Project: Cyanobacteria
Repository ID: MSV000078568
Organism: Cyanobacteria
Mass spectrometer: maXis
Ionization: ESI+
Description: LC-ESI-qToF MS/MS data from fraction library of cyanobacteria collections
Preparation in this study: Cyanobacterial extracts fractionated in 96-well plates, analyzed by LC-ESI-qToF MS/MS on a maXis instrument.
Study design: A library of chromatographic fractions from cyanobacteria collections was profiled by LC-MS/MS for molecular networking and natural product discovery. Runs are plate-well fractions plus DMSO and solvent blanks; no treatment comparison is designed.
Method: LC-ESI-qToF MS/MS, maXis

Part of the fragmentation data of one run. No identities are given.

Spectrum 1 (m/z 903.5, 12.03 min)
48.6 7
190.5 7
227.0 100
228.0 7
355.1 7
362.9 29
363.9 7
430.9 30
498.9 9
521.1 7
521.3 9
634.9 24
661.3 9
702.9 15
703.9 7
725.7 9
770.8 11
903.6 22

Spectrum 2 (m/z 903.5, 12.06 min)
46.0 12
159.0 12
227.0 100
362.9 40
430.9 18
498.9 19
520.3 13
521.3 14
534.2 12
566.9 36
567.9 15
606.3 17
634.9 28
661.3 17
661.3 16
702.9 19
770.8 20
903.6 55

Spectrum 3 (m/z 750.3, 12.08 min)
227.0 3
693.3 3
709.4 100
710.4 43
711.4 44
712.4 21
746.8 6
747.9 2
750.4 2

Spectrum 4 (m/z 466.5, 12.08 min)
127.2 7
129.0 5
135.1 5
142.1 5
226.9 4
227.0 9
255.1 5
307.4 5
362.9 7
418.2 6
420.3 5
426.1 5
430.9 4
432.9 4
464.5 4
466.2 4
466.3 6
466.5 100

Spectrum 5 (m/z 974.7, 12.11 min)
158.9 14
226.8 13
226.9 100
227.9 11
294.9 14
362.8 38
430.8 34
441.2 18
486.7 11
566.7 22
634.7 14
702.7 41
703.7 11
770.7 15
771.6 16
838.6 29
971.4 12
974.5 11

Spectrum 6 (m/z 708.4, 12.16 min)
158.9 7
226.8 6
439.0 28
495.0 100
495.3 9
496.0 28
551.0 52
552.0 18
553.0 10
607.0 17
608.0 7
663.1 56
664.1 38
665.1 11
705.0 8
705.1 11
706.1 6
708.1 65

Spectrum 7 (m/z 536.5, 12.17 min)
130.9 11
140.1 11
147.8 10
184.8 10
254.1 10
322.0 10
323.9 11
344.9 10
430.7 11
437.3 12
441.0 10
469.6 10
476.0 10
494.1 10
495.1 10
533.3 18
534.3 15
536.3 100

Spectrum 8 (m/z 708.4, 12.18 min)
226.9 10
346.1 5
383.0 9
439.1 22
440.1 11
495.1 100
496.1 28
497.1 9
551.2 52
552.2 17
607.2 16
608.2 8
663.3 71
664.3 22
665.3 12
706.2 5
706.3 7
708.3 74

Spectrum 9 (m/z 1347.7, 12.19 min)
158.9 9
210.5 6
226.9 14
292.9 6
362.8 10
430.8 9
459.8 6
501.0 6
566.7 9
649.2 6
669.0 6
685.2 100
686.2 26
687.3 14
903.3 6
973.6 6
1314.3 6
1347.5 19

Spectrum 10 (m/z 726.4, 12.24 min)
685.4 100
686.4 48
687.4 13
688.4 2

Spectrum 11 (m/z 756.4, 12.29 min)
227.0 16
362.9 12
420.9 12
468.3 10
592.9 9
685.4 27
686.4 19
692.6 11
693.6 15
711.4 100
712.4 39
713.4 11
714.4 9
752.4 12
753.4 10
753.7 10
756.5 15
756.8 9

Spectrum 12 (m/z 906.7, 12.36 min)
159.0 23
227.0 100
294.9 28
362.9 37
363.9 16
430.9 16
494.6 11
498.9 17
520.2 12
531.4 11
566.2 15
566.9 18
634.9 41
702.9 20
703.9 12
770.9 17
903.6 16
904.6 22

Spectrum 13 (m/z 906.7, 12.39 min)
159.0 21
227.0 100
294.9 11
362.9 33
430.9 11
494.6 11
498.9 14
566.9 17
575.3 15
576.3 10
631.2 12
631.3 11
634.9 24
702.9 29
770.9 18
838.8 16
903.6 11
904.6 12

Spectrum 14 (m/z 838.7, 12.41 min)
85.6 7
135.0 7
143.5 7
159.0 17
216.7 7
227.0 100
228.0 8
229.0 8
294.9 15
362.9 33
430.9 26
498.9 31
566.9 44
634.9 12
702.9 36
704.9 8
770.9 17
838.8 8

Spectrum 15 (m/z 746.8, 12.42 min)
146.1 13
227.0 17
228.0 10
294.9 12
341.2 8
454.3 8
494.6 9
495.6 8
546.2 8
675.3 8
686.4 8
693.3 18
709.4 100
710.4 32
711.4 15
743.8 9
746.4 9
746.8 48

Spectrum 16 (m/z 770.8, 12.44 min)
159.0 46
225.8 6
227.0 100
229.0 6
293.0 6
294.9 13
299.9 6
305.4 6
362.9 27
430.9 38
431.9 10
498.9 60
499.9 6
566.9 32
634.9 14
702.9 11
703.9 7
770.9 7

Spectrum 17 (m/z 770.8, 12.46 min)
78.0 6
91.0 9
159.0 46
227.0 100
228.0 12
295.0 7
352.8 7
362.9 38
430.9 47
473.1 6
498.9 33
566.9 14
567.9 6
632.1 7
634.9 21
635.9 10
702.9 6
770.8 8

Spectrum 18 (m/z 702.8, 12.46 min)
76.0 6
157.0 6
159.0 33
176.8 9
197.8 7
218.5 6
226.9 6
227.0 100
228.0 7
247.3 6
294.9 11
362.9 21
430.9 79
431.9 12
498.9 19
566.9 17
634.9 7
702.9 8

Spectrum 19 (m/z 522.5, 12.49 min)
129.2 5
184.9 5
227.0 4
253.9 6
270.3 8
270.9 6
328.9 4
339.1 4
361.5 5
402.1 5
481.4 5
483.4 4
490.7 5
502.9 4
519.3 6
520.6 9
522.2 5
522.6 100
